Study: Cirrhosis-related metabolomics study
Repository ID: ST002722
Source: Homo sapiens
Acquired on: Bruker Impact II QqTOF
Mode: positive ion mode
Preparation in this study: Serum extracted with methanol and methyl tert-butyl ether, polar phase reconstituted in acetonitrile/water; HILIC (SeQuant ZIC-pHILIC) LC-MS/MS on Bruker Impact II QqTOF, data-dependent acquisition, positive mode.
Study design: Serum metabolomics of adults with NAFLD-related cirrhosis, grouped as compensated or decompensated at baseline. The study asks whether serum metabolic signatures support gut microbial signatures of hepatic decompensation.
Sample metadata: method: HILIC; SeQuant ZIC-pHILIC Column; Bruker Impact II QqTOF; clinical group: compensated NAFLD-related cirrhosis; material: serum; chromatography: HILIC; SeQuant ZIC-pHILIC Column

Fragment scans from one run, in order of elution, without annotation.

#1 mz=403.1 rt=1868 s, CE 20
[403.1 100]|[385.1 57]

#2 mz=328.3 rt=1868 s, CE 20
[91.1 100]|[311.3 47]

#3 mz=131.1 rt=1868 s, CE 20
[86.1 100]

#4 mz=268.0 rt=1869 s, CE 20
[251.0 100]|[224.0 58]|[242.0 48]|[252.0 27]|[197.0 12]

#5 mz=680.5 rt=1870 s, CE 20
[663.5 100]|[664.5 38]|[607.4 19]|[665.5 15]

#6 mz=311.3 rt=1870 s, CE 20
[91.1 100]|[311.2 42]|[279.2 36]

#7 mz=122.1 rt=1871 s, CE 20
[122.1 100]

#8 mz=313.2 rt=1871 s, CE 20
[91.1 100]|[297.3 42]|[149.0 36]|[279.2 33]|[95.1 32]|[69.1 25]|[81.1 22]

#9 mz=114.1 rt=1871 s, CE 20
[70.1 100]|[114.1 54]

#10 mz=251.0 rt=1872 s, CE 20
[242.0 100]|[224.0 74]|[197.0 54]|[251.0 39]

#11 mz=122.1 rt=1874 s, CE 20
[122.1 100]

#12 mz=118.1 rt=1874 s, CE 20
[72.1 100]

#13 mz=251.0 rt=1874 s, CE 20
[224.0 100]|[242.0 96]|[197.0 75]|[251.0 69]

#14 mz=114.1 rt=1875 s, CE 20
[70.1 100]|[114.1 74]

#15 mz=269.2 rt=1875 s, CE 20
[251.0 100]|[242.0 50]|[224.0 40]|[252.0 30]|[99.0 13]|[197.0 13]

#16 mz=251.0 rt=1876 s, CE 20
[224.0 100]|[242.0 79]|[251.0 62]|[197.0 45]

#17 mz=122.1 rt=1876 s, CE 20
[122.1 100]

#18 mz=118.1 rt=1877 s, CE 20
[72.1 100]

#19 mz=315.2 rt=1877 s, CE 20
[91.1 100]|[315.2 32]|[297.3 31]|[279.2 28]

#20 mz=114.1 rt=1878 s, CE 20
[70.1 100]|[114.1 90]

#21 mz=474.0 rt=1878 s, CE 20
[474.0 100]

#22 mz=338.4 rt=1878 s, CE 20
[338.4 100]

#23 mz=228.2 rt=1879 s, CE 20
[95.1 100]|[109.1 75]|[81.1 46]|[67.1 39]|[83.1 30]|[69.1 28]

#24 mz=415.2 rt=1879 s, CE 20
[119.1 100]

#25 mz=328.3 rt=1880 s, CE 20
[91.1 100]|[311.3 75]|[293.3 40]|[95.1 36]

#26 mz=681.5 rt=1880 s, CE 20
[663.5 100]|[664.5 63]|[607.4 26]|[665.5 20]

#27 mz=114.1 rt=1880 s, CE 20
[114.1 100]|[70.1 91]

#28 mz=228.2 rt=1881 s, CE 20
[95.1 100]|[109.1 59]|[67.1 34]|[81.1 31]|[69.1 25]|[83.1 23]

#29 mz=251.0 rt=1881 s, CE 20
[224.0 100]|[242.0 63]|[197.0 54]|[251.0 51]

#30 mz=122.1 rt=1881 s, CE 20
[122.1 100]

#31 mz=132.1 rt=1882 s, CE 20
[86.1 100]

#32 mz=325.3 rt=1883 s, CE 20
[311.3 100]|[95.1 59]

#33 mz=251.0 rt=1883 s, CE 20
[242.0 100]|[224.0 99]|[197.0 59]|[251.0 42]

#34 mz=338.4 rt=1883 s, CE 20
[338.3 100]|[90.1 83]

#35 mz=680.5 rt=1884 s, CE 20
[663.5 100]|[664.5 44]|[607.4 14]

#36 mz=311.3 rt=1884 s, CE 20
[91.1 100]|[311.2 45]|[149.0 36]

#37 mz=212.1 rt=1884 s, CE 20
[212.1 100]

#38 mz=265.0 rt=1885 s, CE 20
[251.0 100]|[242.0 63]|[224.0 56]|[252.0 33]|[197.0 19]|[99.0 17]

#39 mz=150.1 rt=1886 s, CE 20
[150.1 100]

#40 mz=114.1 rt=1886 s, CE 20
[70.1 100]|[114.1 54]

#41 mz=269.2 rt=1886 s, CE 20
[251.0 100]|[224.0 85]|[242.0 46]|[252.0 32]

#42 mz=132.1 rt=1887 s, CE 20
[86.1 100]

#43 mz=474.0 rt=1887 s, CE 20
[474.0 100]|[465.0 57]

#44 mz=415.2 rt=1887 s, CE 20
[119.1 100]

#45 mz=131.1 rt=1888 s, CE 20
[86.1 100]|[89.1 23]|[131.1 18]

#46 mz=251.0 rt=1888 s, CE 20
[224.0 100]|[242.0 70]|[251.0 57]|[197.0 53]

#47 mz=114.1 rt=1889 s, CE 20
[114.1 100]|[70.1 87]

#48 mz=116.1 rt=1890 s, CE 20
[72.1 100]|[70.1 31]

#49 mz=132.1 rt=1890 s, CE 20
[86.1 100]

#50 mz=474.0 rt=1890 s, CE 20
[474.0 100]

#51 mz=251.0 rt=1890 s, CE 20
[242.0 100]|[224.0 97]|[197.0 74]|[251.0 73]
